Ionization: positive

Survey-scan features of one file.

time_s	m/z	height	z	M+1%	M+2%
3	179.072	5.1e0	-	-	-
6	145.928	1.9e1	-	-	-
6	139.970	1.3e1	-	-	-
6	129.042	6.1e0	-	-	-
8	130.008	1.0e1	-	-	-
8	143.962	2.3e1	-	-	-
8	114.969	1.3e1	-	-	-
8	258.884	8.4e0	-	-	-
8	106.990	7.1e0	-	-	-
10	102.014	1.1e1	-	-	-
10	135.949	1.0e1	-	-	-
10	159.970	8.1e0	-	-	-
11	186.954	2.4e1	-	-	-
11	106.993	5.1e0	-	-	-
12	126.953	9.1e0	-	-	-
12	111.971	8.1e0	-	-	-
12	155.007	7.9e0	-	-	-
13	130.965	5.0e1	-	-	-
13	158.007	1.5e1	-	-	-
13	118.944	1.3e1	-	-	-
14	111.033	6.1e0	-	-	-
14	186.957	2.2e1	-	-	-
14	391.282	5.1e0	-	-	-
15	102.019	6.1e0	-	-	-
15	107.956	8.1e0	-	-	-
15	163.940	5.1e0	-	-	-
16	142.960	1.0e1	-	-	-
16	258.881	8.7e0	-	-	-
17	143.962	2.1e1	-	-	-
17	143.958	2.0e1	-	-	-
17	118.945	1.7e1	-	-	-
18	139.026	7.1e0	-	-	-
18	114.974	1.5e1	-	-	-
19	139.960	1.0e1	-	-	-
20	258.895	1.2e1	-	-	-
21	130.967	4.2e1	-	-	-
21	114.957	6.1e0	-	-	-
22	107.950	9.1e0	-	-	-
23	117.936	3.0e1	-	-	-
23	135.942	1.1e1	-	-	-
23	102.009	9.1e0	-	-	-
23	140.954	7.1e0	-	-	-
24	102.089	1.1e1	-	-	-
25	139.964	1.4e1	-	-	-
25	106.990	7.1e0	-	-	-
25	131.979	5.3e0	-	-	-
26	112.962	1.1e1	-	-	-
26	149.955	7.1e0	-	-	-
27	130.007	6.1e0	-	-	-
28	145.936	3.1e1	-	-	-
29	128.952	2.8e1	-	-	-
30	106.995	8.1e0	-	-	-
30	149.951	6.1e0	-	-	-
30	186.955	2.4e1	-	-	-
31	158.003	1.8e1	-	-	-
31	102.010	9.1e0	-	-	-
31	100.936	7.3e0	-	-	-
32	142.963	1.2e1	-	-	-
32	145.928	2.2e1	-	-	-
33	139.961	1.1e1	-	-	-
34	130.010	6.1e0	-	-	-
35	128.954	3.7e1	-	-	-
37	156.969	1.0e1	-	-	-
38	139.025	6.1e0	-	-	-
39	102.090	9.1e0	-	-	-
39	182.966	9.1e0	-	-	-
40	143.960	2.3e1	-	-	-
41	146.166	3.7e1	-	-	-
42	130.021	2.3e1	-	-	-
42	170.065	2.2e1	-	-	-
42	674.823	4.7e1	-	-	-
42	755.844	3.7e1	-	-	-
42	226.986	3.6e1	-	-	-
42	869.812	3.2e1	-	-	-
42	757.825	3.0e1	-	-	-
42	724.860	2.4e1	-	-	-
42	840.836	2.0e1	-	-	-
42	475.778	2.0e1	-	-	-
42	885.805	1.2e1	-	-	-
43	296.942	5.0e1	-	-	-
43	498.909	5.0e1	-	-	-
43	452.896	4.9e1	-	-	-
43	110.263	4.2e1	-	-	-
43	442.876	3.8e1	-	-	-
43	445.829	3.2e1	-	-	-
43	681.819	2.9e1	-	-	-
43	232.925	2.6e1	-	-	-
43	784.810	2.5e1	-	-	-
43	132.998	2.4e1	-	-	-
43	110.310	1.7e1	-	-	-
43	113.013	1.5e1	-	-	-
43	984.788	1.1e1	-	-	-
43	300.900	4.9e1	-	-	-
43	297.939	2.5e1	-	-	-
43	153.032	2.3e1	-	-	-
43	582.880	2.3e1	-	-	-
43	841.823	1.9e1	-	-	-
43	156.014	1.6e1	-	-	-
43	105.967	1.1e1	-	-	-
44	265.929	2.6e1	-	-	-
44	240.912	9.1e0	-	-	-
44	100.026	4.4e1	-	-	-
47	1508.276	4.6e1	-	-	-
47	1076.509	5.2e1	-	-	-
47	1149.460	3.6e1	-	-	-
48	1109.484	4.6e1	-	-	-
48	782.617	4.2e1	-	-	-
51	298.992	3.7e1	-	-	-
51	120.067	3.5e1	-	-	-
51	456.880	1.3e1	-	-	-
52	118.085	5.0e1	-	-	-
53	202.955	1.9e1	-	-	-
53	114.970	1.1e1	-	-	-
53	159.049	3.0e1	-	-	-
54	516.997	1.8e1	-	-	-
56	713.184	5.2e1	-	-	-
56	541.638	4.2e1	-	-	-
56	104.072	1.4e1	-	-	-
57	725.211	4.8e1	-	-	-
57	414.039	4.3e1	-	-	-
57	1054.794	4.1e1	-	-	-
57	884.245	4.1e1	-	-	-
57	503.205	3.3e1	-	-	-
57	134.046	3.2e1	-	-	-
57	115.040	3.2e1	-	-	-
57	1081.256	2.4e1	-	-	-
57	673.179	3.5e1	-	-	-
57	397.039	2.8e1	-	-	-
57	1179.216	1.7e1	-	-	-
58	136.065	5.0e1	-	-	-
58	744.083	4.5e1	-	-	-
58	775.113	3.0e1	-	-	-
58	157.014	2.3e1	-	-	-
58	1139.243	2.3e1	-	-	-
58	776.109	4.1e1	-	-	-
59	859.115	3.9e1	-	-	-
59	837.110	3.8e1	-	-	-
59	1201.207	2.3e1	-	-	-
59	531.058	3.7e1	-	-	-
59	203.051	9.1e0	-	-	-
60	499.101	3.2e1	-	-	-
60	161.090	2.0e1	-	-	-
60	494.015	1.7e1	-	-	-
60	315.918	1.0e1	-	-	-
61	537.080	1.2e1	-	-	-
61	487.041	1.2e1	-	-	-
61	205.950	2.8e1	-	-	-
62	113.962	1.5e1	-	-	-
62	174.893	1.4e1	-	-	-
62	128.952	1.0e1	-	-	-
63	189.039	1.8e1	-	-	-
63	115.041	1.7e1	-	-	-
63	102.090	1.0e1	-	-	-
63	141.961	1.7e1	-	-	-
64	143.036	9.8e0	-	-	-
64	322.966	2.7e1	-	-	-
64	744.069	7.1e0	-	-	-
65	139.035	6.1e0	-	-	-
66	185.008	3.4e1	-	-	-
66	115.039	2.0e1	-	-	-
66	177.955	1.2e1	-	-	-
66	205.953	3.4e1	-	-	-
66	393.980	2.3e1	-	-	-
67	277.030	4.2e1	-	-	-
67	321.969	3.9e1	-	-	-
67	334.967	2.8e1	-	-	-
67	157.011	2.7e1	-	-	-
67	147.074	2.2e1	-	-	-
67	296.948	6.1e0	-	-	-
68	293.009	2.4e1	-	-	-
68	205.949	2.8e1	-	-	-
68	365.001	1.4e1	-	-	-
68	101.022	9.1e0	-	-	-
68	210.932	7.1e0	-	-	-
69	184.081	1.0e1	-	-	-
70	325.037	3.0e1	-	-	-
70	102.086	8.7e0	-	-	-
70	362.999	2.9e1	-	-	-
71	133.055	1.1e1	-	-	-
71	102.052	9.1e0	-	-	-
72	441.031	5.1e0	-	-	-
73	306.002	1.5e1	-	-	-
73	134.046	1.2e1	-	-	-
73	114.974	1.2e1	-	-	-
73	117.935	6.1e0	-	-	-
73	111.030	6.1e0	-	-	-
74	297.084	8.1e0	-	-	-
74	383.077	1.5e1	-	-	-
74	102.091	7.1e0	-	-	-
74	126.977	5.1e0	-	-	-
75	277.104	4.8e1	-	-	-
75	128.953	2.6e1	-	-	-
75	384.077	7.1e0	-	-	-
75	278.125	5.7e0	-	-	-
76	202.948	9.1e0	-	-	-
76	135.946	5.1e0	-	-	-
78	275.987	1.5e1	-	-	-
78	101.024	2.7e1	-	-	-
78	109.028	1.7e1	-	-	-
79	127.039	1.6e1	-	-	-
79	386.032	1.2e1	-	-	-
79	138.051	8.1e0	-	-	-
79	161.094	4.2e1	-	-	-
79	129.020	1.1e1	-	-	-
79	179.064	7.1e0	-	-	-
80	124.040	2.4e1	-	-	-
80	187.006	5.1e0	-	-	-
80	744.088	5.1e0	-	-	-
81	259.968	1.1e1	-	-	-
81	130.052	1.5e1	-	-	-
82	158.964	3.5e1	-	-	-
82	227.012	2.2e1	-	-	-
82	130.968	2.4e1	-	-	-
84	307.035	1.7e1	-	-	-
84	102.090	1.2e1	-	-	-
84	101.022	7.1e0	-	-	-
84	158.004	9.0e0	-	-	-
84	349.945	7.6e0	-	-	-
84	111.028	7.1e0	-	-	-
85	278.986	7.1e0	-	-	-
85	104.056	2.8e1	-	-	-
86	381.083	2.1e1	-	-	-
86	175.027	1.0e1	-	-	-
86	102.016	7.1e0	-	-	-
86	104.053	2.3e1	-	-	-
87	141.959	4.7e1	-	-	-
87	158.962	2.6e1	-	-	-
87	467.986	9.1e0	-	-	-
87	134.048	7.1e0	-	-	-
88	118.083	7.1e0	-	-	-
88	664.106	4.7e1	-	-	-
88	123.056	4.0e1	-	-	-
88	428.032	3.0e1	-	-	-
89	123.009	3.2e1	-	-	-
89	329.932	1.8e1	-	-	-
89	187.024	2.5e1	-	-	-
89	187.108	1.8e1	-	-	-
90	544.130	2.8e1	-	-	-
90	441.976	1.4e1	-	-	-
90	289.990	6.8e0	-	-	-
90	175.022	4.3e1	-	-	-
90	673.173	3.7e1	-	-	-
90	189.123	3.4e1	-	-	-
90	140.009	2.9e1	-	-	-
90	130.046	2.6e1	-	-	-
90	451.986	1.8e1	-	-	-
90	116.070	1.2e1	-	-	-
90	385.065	1.1e1	-	-	-
91	147.027	5.1e1	-	-	-
91	439.976	4.2e1	-	-	-
91	201.958	3.6e1	-	-	-
91	189.035	1.3e1	-	-	-
91	229.153	4.8e1	-	-	-
91	277.024	1.3e1	-	-	-
93	202.956	1.0e1	-	-	-
93	139.965	7.1e0	-	-	-
93	139.960	5.8e0	-	-	-
94	256.131	3.0e1	-	-	-
94	146.085	6.1e0	-	-	-
95	113.964	3.4e1	-	-	-
95	130.966	3.1e1	-	-	-
95	158.002	1.3e1	-	-	-
95	135.953	5.8e0	-	-	-
96	130.052	2.9e1	-	-	-
96	184.066	1.1e1	-	-	-
96	104.103	9.7e0	-	-	-
96	143.034	7.1e0	-	-	-
96	158.964	3.3e1	-	-	-
96	117.937	1.2e1	-	-	-
97	102.017	7.1e0	-	-	-
98	228.969	4.1e1	-	-	-
98	118.943	7.1e0	-	-	-
98	115.962	7.1e0	-	-	-
98	143.959	1.8e1	-	-	-
98	396.039	5.1e0	-	-	-
99	102.090	1.1e1	-	-	-
99	226.970	7.1e0	-	-	-
100	127.042	1.1e1	-	-	-
100	117.943	7.1e0	-	-	-
100	263.965	5.7e0	-	-	-
100	322.593	1.4e1	-	-	-
100	292.129	1.2e1	-	-	-
100	111.025	8.4e0	-	-	-
101	101.026	5.9e0	-	-	-
101	158.961	4.4e1	-	-	-
102	128.950	2.9e1	-	-	-
102	129.018	1.1e1	-	-	-
102	114.971	8.1e0	-	-	-
104	121.064	1.4e1	-	-	-
104	201.948	6.1e0	-	-	-
104	146.934	5.1e0	-	-	-
104	259.968	1.0e1	-	-	-
106	182.084	1.0e1	-	-	-
107	117.938	1.8e1	-	-	-
107	166.058	1.6e1	-	-	-
107	107.949	5.1e0	-	-	-
107	143.960	1.4e1	-	-	-
107	118.941	8.1e0	-	-	-
107	344.093	6.1e0	-	-	-
108	568.117	7.1e0	-	-	-
109	155.009	9.1e0	-	-	-
109	130.049	5.0e1	-	-	-
109	323.083	4.1e1	-	-	-
109	313.575	1.7e1	-	-	-
109	257.558	9.1e0	-	-	-
110	688.097	1.4e1	-	-	-
110	157.997	9.0e0	-	-	-
111	114.973	1.0e1	-	-	-
111	297.098	9.1e0	-	-	-
111	277.077	5.1e0	-	-	-
112	143.958	1.2e1	-	-	-
112	158.006	1.1e1	-	-	-
112	145.926	9.7e0	-	-	-
112	213.128	6.8e0	-	-	-
113	217.128	8.1e0	-	-	-
113	614.167	3.7e1	-	-	-
113	119.047	3.4e1	1	12	-
113	615.139	2.2e1	-	-	-
113	275.557	1.4e1	-	-	-
114	213.979	2.8e1	-	-	-
114	137.071	1.2e1	-	-	-
114	535.184	9.1e0	-	-	-
114	304.152	7.1e0	-	-	-
114	261.022	1.1e1	-	-	-
114	667.072	9.1e0	-	-	-
115	241.159	3.5e1	1	20	-
115	159.030	1.5e1	-	-	-
115	201.984	9.1e0	-	-	-
115	322.575	5.1e0	-	-	-
116	186.952	9.1e0	-	-	-
116	143.119	6.1e0	-	-	-
116	170.043	3.8e1	-	-	-
116	205.037	1.5e1	-	-	-
118	112.959	1.1e1	-	-	-
119	143.962	1.3e1	-	-	-
119	334.170	5.1e0	-	-	-
120	121.064	1.8e1	-	-	-
120	117.937	8.1e0	-	-	-
120	213.127	5.1e0	-	-	-
121	141.961	5.1e1	-	-	-
121	158.003	2.3e1	-	-	-
121	102.010	1.1e1	-	-	-
121	102.093	1.0e1	-	-	-
121	129.108	8.1e0	-	-	-
122	186.955	1.8e1	-	-	-
122	155.000	1.2e1	-	-	-
123	116.071	1.3e1	-	-	-
123	203.030	6.1e0	-	-	-
124	143.037	6.7e0	-	-	-
125	114.967	1.3e1	-	-	-
125	111.970	1.1e1	-	-	-
125	145.930	1.4e1	-	-	-
125	143.116	1.0e1	-	-	-
126	128.951	4.2e1	-	-	-
126	130.968	4.3e1	-	-	-
126	130.048	8.6e0	-	-	-
127	229.154	2.0e1	-	-	-
128	102.092	1.7e1	-	-	-
129	115.965	1.1e1	-	-	-
131	111.023	1.5e1	-	-	-
131	123.043	1.3e1	-	-	-
133	111.018	1.5e1	-	-	-
133	102.012	1.4e1	-	-	-
133	145.932	1.4e1	-	-	-
133	186.957	2.0e1	-	-	-
133	114.973	1.4e1	-	-	-
133	159.968	1.0e1	-	-	-
133	570.145	7.0e0	-	-	-
134	158.003	3.1e1	-	-	-
134	143.039	9.1e0	-	-	-
135	102.095	1.0e1	-	-	-
135	171.145	8.1e0	-	-	-
135	117.933	7.1e0	-	-	-
136	143.957	1.0e1	-	-	-
136	160.076	4.4e1	-	-	-
136	491.174	8.0e0	-	-	-
138	128.953	4.4e1	-	-	-
138	143.961	9.8e0	-	-	-
139	186.952	1.9e1	-	-	-
139	109.031	5.1e0	-	-	-
139	169.978	7.1e0	-	-	-
140	111.984	1.2e1	-	-	-
141	154.992	1.2e1	-	-	-
143	314.185	1.5e1	-	-	-
143	116.976	9.1e0	-	-	-
144	218.146	6.1e0	-	-	-
146	139.966	7.9e0	-	-	-
147	117.938	9.1e0	-	-	-
148	111.021	1.6e1	-	-	-
148	154.999	1.7e1	-	-	-
149	112.020	6.1e0	-	-	-
150	111.984	8.9e0	-	-	-
152	376.187	1.1e1	-	-	-
153	114.970	1.0e1	-	-	-
154	149.058	3.5e1	-	-	-
154	103.056	2.5e1	-	-	-
155	112.962	1.1e1	-	-	-
155	432.253	5.1e0	-	-	-
156	137.061	1.8e1	-	-	-
156	100.511	1.1e1	-	-	-
